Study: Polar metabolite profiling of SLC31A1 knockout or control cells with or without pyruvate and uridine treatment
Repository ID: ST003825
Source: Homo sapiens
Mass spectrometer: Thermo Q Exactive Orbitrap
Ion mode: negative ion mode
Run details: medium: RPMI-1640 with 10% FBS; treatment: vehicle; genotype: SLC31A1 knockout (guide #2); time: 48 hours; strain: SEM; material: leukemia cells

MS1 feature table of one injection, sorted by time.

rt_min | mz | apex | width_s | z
10.08 | 438.982 | 1.8e5 | 9 | 1
10.08 | 199.171 | 1.3e5 | 35 | -
10.08 | 130.051 | 1.2e5 | 35 | -
10.08 | 275.014 | 8.9e4 | 26 | -
10.08 | 118.051 | 8.6e4 | 11 | -
10.08 | 437.006 | 8.3e4 | 6 | -
10.08 | 169.008 | 7.5e4 | 17 | -
10.10 | 456.993 | 1.2e5 | 12 | -
10.11 | 422.027 | 1.7e6 | 9 | -
10.11 | 228.997 | 4.4e5 | 15 | -
10.11 | 251.041 | 2.2e5 | 22 | -
10.11 | 455.085 | 1.6e5 | 11 | 1
10.11 | 75.007 | 1.3e5 | 11 | -
10.11 | 593.101 | 1.3e5 | 21 | 1
10.11 | 77.013 | 1.2e5 | 14 | -
10.11 | 366.069 | 1.1e5 | 44 | -
10.11 | 114.056 | 8.8e4 | 29 | -
10.13 | 112.988 | 5.7e5 | 42 | -
10.13 | 134.025 | 9.2e4 | 14 | -
10.13 | 459.002 | 8.2e4 | 9 | -
10.16 | 91.022 | 3.1e5 | 108 | -
10.16 | 153.991 | 1.4e5 | 8 | -
10.16 | 232.046 | 1.1e5 | 12 | -
10.16 | 153.019 | 1.0e5 | 29 | -
10.16 | 168.013 | 7.5e4 | 24 | -
10.18 | 347.041 | 3.3e5 | 12 | 1
10.18 | 294.083 | 1.5e5 | 17 | -
10.18 | 168.984 | 7.6e4 | 17 | -
10.20 | 262.057 | 1.1e5 | 11 | -
10.21 | 337.042 | 6.7e5 | 14 | 1
10.21 | 88.988 | 4.4e5 | 74 | -
10.21 | 197.995 | 1.9e5 | 8 | -
10.21 | 197.977 | 1.8e5 | 14 | -
10.21 | 399.057 | 1.4e5 | 15 | -
10.21 | 140.035 | 8.5e4 | 30 | -
10.21 | 154.994 | 8.1e4 | 11 | -
10.23 | 431.084 | 3.7e5 | 24 | 1
10.23 | 302.052 | 3.0e5 | 30 | 1
10.23 | 205.035 | 1.3e5 | 20 | -
10.23 | 426.982 | 9.1e4 | 9 | -
10.23 | 128.007 | 8.2e4 | 12 | -
10.23 | 108.045 | 7.8e4 | 6 | -
10.23 | 153.946 | 7.8e4 | 24 | -
10.23 | 411.079 | 7.7e4 | 24 | -
10.26 | 128.035 | 1.5e6 | 65 | -
10.26 | 103.004 | 1.0e6 | 12 | -
10.26 | 385.026 | 2.5e5 | 9 | -
10.26 | 105.023 | 1.1e5 | 9 | -
10.26 | 287.041 | 9.1e4 | 14 | -
10.28 | 361.022 | 2.7e5 | 5 | -
10.28 | 257.982 | 6.1e5 | 3 | -
10.28 | 367.052 | 5.3e5 | 16 | 1
10.28 | 385.063 | 2.9e5 | 3 | 1
10.28 | 172.025 | 2.1e5 | 17 | -
10.28 | 86.025 | 1.7e5 | 23 | -
10.28 | 156.001 | 1.2e5 | 32 | -
10.28 | 407.008 | 1.2e5 | 11 | -
10.28 | 276.073 | 1.2e5 | 14 | -
10.28 | 105.015 | 9.7e4 | 11 | -
10.28 | 259.985 | 9.0e4 | 5 | -
10.28 | 150.002 | 9.0e4 | 14 | -
10.28 | 360.026 | 8.2e4 | 5 | -
10.28 | 264.073 | 7.6e4 | 5 | -
10.31 | 187.025 | 2.3e5 | 20 | -
10.31 | 197.996 | 1.8e5 | 11 | -
10.31 | 387.041 | 1.6e5 | 15 | -
10.31 | 350.037 | 1.5e5 | 6 | -
10.31 | 153.992 | 1.2e5 | 8 | -
10.31 | 107.999 | 1.2e5 | 20 | -
10.31 | 396.972 | 1.2e5 | 8 | -
10.31 | 229.012 | 1.1e5 | 17 | -
10.31 | 463.074 | 1.0e5 | 20 | -
10.31 | 349.041 | 8.7e4 | 12 | -
10.33 | 363.002 | 1.7e6 | 11 | 1
10.33 | 377.017 | 1.2e6 | 14 | 1
10.33 | 407.084 | 5.9e5 | 32 | -
10.33 | 362.005 | 4.4e5 | 7 | -
10.33 | 394.032 | 4.1e5 | 11 | -
10.33 | 376.021 | 3.3e5 | 11 | -
10.33 | 369.032 | 3.0e5 | 14 | -
10.33 | 459.078 | 1.5e5 | 15 | -
10.33 | 355.016 | 1.3e5 | 9 | -
10.33 | 410.988 | 9.0e4 | 11 | -
10.33 | 293.052 | 4.6e5 | 23 | 1
10.33 | 309.047 | 2.0e5 | 21 | -
10.33 | 329.052 | 1.1e5 | 14 | -
10.33 | 121.041 | 9.1e4 | 29 | -
10.33 | 198.004 | 8.8e4 | 11 | -
10.36 | 78.959 | 8.0e5 | 18 | -
10.36 | 322.045 | 4.9e5 | 11 | -
10.36 | 481.065 | 1.5e5 | 15 | -
10.36 | 408.087 | 1.3e5 | 26 | -
10.36 | 441.069 | 1.0e5 | 20 | -
10.38 | 333.060 | 4.2e5 | 11 | -
10.38 | 333.028 | 2.3e5 | 8 | -
10.38 | 305.033 | 1.2e5 | 13 | -
10.38 | 356.063 | 9.7e4 | 12 | -
10.39 | 319.012 | 8.5e5 | 9 | 1
10.39 | 261.949 | 7.2e5 | 17 | -
10.39 | 259.023 | 2.3e5 | 12 | -
10.39 | 318.016 | 2.1e5 | 9 | -
10.39 | 275.022 | 1.9e5 | 5 | -
10.39 | 288.997 | 1.2e5 | 9 | -
10.39 | 125.995 | 1.1e5 | 15 | -
10.39 | 105.016 | 1.1e5 | 6 | -
10.39 | 307.007 | 1.0e5 | 11 | -
10.39 | 271.046 | 1.0e5 | 20 | -
10.39 | 247.027 | 9.8e4 | 9 | -
10.39 | 231.015 | 9.7e4 | 13 | -
10.39 | 263.944 | 9.2e4 | 17 | -
10.39 | 449.074 | 8.6e4 | 21 | -
10.39 | 229.959 | 8.3e4 | 9 | -
10.39 | 365.084 | 8.1e4 | 18 | -
10.41 | 273.073 | 2.9e5 | 11 | 1
10.41 | 194.947 | 1.7e5 | 12 | -
10.41 | 153.990 | 1.6e5 | 17 | -
10.41 | 176.936 | 1.6e5 | 12 | -
10.41 | 437.075 | 1.0e5 | 11 | -
10.43 | 295.067 | 5.0e5 | 23 | 1
10.43 | 365.073 | 1.7e5 | 32 | -
10.43 | 521.059 | 1.0e5 | 30 | -
10.44 | 461.058 | 7.0e5 | 12 | 1
10.44 | 345.059 | 2.4e5 | 13 | -
10.44 | 235.046 | 1.8e5 | 23 | -
10.44 | 539.069 | 1.6e5 | 12 | -
10.44 | 243.062 | 1.5e5 | 10 | -
10.44 | 389.073 | 1.5e5 | 16 | -
10.44 | 465.090 | 1.3e5 | 15 | -
10.44 | 421.063 | 1.3e5 | 18 | -
10.44 | 507.043 | 1.3e5 | 9 | -
10.44 | 365.036 | 1.3e5 | 14 | -
10.44 | 279.072 | 1.1e5 | 15 | -
10.46 | 134.018 | 1.3e6 | 14 | -
10.46 | 303.036 | 9.1e5 | 13 | 1
10.46 | 88.988 | 5.7e5 | 8 | -
10.46 | 257.982 | 3.4e5 | 3 | -
10.46 | 135.019 | 2.8e5 | 14 | -
10.46 | 197.977 | 2.5e5 | 26 | -
10.46 | 279.036 | 2.5e5 | 24 | -
10.46 | 153.031 | 2.4e5 | 77 | -
10.46 | 171.030 | 1.7e5 | 50 | -
10.46 | 213.041 | 1.3e5 | 14 | -
10.46 | 304.992 | 1.3e5 | 14 | -
10.46 | 154.995 | 1.1e5 | 11 | -
10.46 | 365.054 | 1.1e5 | 6 | -
10.46 | 102.020 | 1.0e5 | 18 | -
10.46 | 195.030 | 1.0e5 | 8 | -
10.46 | 198.061 | 1.0e5 | 44 | -
10.46 | 199.025 | 9.8e4 | 18 | -
10.46 | 439.074 | 9.6e4 | 11 | -
10.46 | 565.106 | 9.4e4 | 3 | -
10.46 | 159.030 | 8.8e4 | 6 | -
10.46 | 174.013 | 8.5e4 | 17 | -
10.46 | 154.047 | 8.1e4 | 38 | -
10.46 | 364.055 | 7.5e4 | 5 | -
10.48 | 379.068 | 3.3e5 | 21 | -
10.48 | 521.115 | 1.6e5 | 15 | -
10.48 | 463.054 | 7.4e4 | 12 | -
10.49 | 349.023 | 1.7e6 | 14 | 1
10.49 | 392.016 | 1.3e6 | 6 | -
10.49 | 380.065 | 1.3e6 | 27 | -
10.49 | 275.041 | 9.0e5 | 9 | 1
10.49 | 323.062 | 8.9e5 | 30 | -
10.49 | 161.046 | 7.8e5 | 15 | -
10.49 | 537.054 | 4.7e5 | 8 | 1
10.49 | 348.026 | 4.3e5 | 15 | -
10.49 | 357.970 | 2.8e5 | 9 | -
10.49 | 257.030 | 2.2e5 | 14 | -
10.49 | 579.103 | 2.0e5 | 16 | -
10.49 | 197.979 | 2.0e5 | 12 | -
10.49 | 493.064 | 1.9e5 | 12 | -
10.49 | 221.060 | 1.5e5 | 9 | -
10.49 | 347.003 | 1.3e5 | 6 | -
10.49 | 509.060 | 8.5e4 | 20 | -
10.49 | 249.042 | 8.3e4 | 8 | -
10.49 | 112.004 | 7.9e4 | 11 | -
10.49 | 395.064 | 7.7e4 | 6 | -
10.49 | 328.937 | 7.6e4 | 15 | -
10.49 | 325.042 | 7.6e4 | 5 | -
10.49 | 236.998 | 7.5e4 | 12 | -
10.51 | 168.991 | 1.2e6 | 9 | -
10.51 | 125.024 | 2.5e5 | 17 | -
10.51 | 259.046 | 2.1e5 | 23 | -
10.51 | 249.062 | 1.7e5 | 19 | -
10.51 | 222.062 | 1.2e5 | 6 | -
10.51 | 536.058 | 1.1e5 | 9 | -
10.51 | 338.073 | 1.1e5 | 12 | -
10.51 | 531.084 | 1.1e5 | 15 | -
10.53 | 324.066 | 1.2e5 | 24 | -
10.54 | 135.023 | 7.8e5 | 14 | -
10.54 | 239.077 | 2.2e5 | 12 | -
10.54 | 381.068 | 2.0e5 | 29 | 1
10.54 | 326.974 | 1.3e5 | 21 | -
10.54 | 578.107 | 7.5e4 | 12 | -
10.56 | 247.046 | 6.7e5 | 12 | 1
10.56 | 71.014 | 3.9e5 | 6 | -
10.56 | 153.990 | 1.7e5 | 8 | -
10.56 | 154.003 | 1.6e5 | 9 | -
10.56 | 452.076 | 1.0e5 | 6 | -
10.56 | 149.046 | 8.8e4 | 6 | -
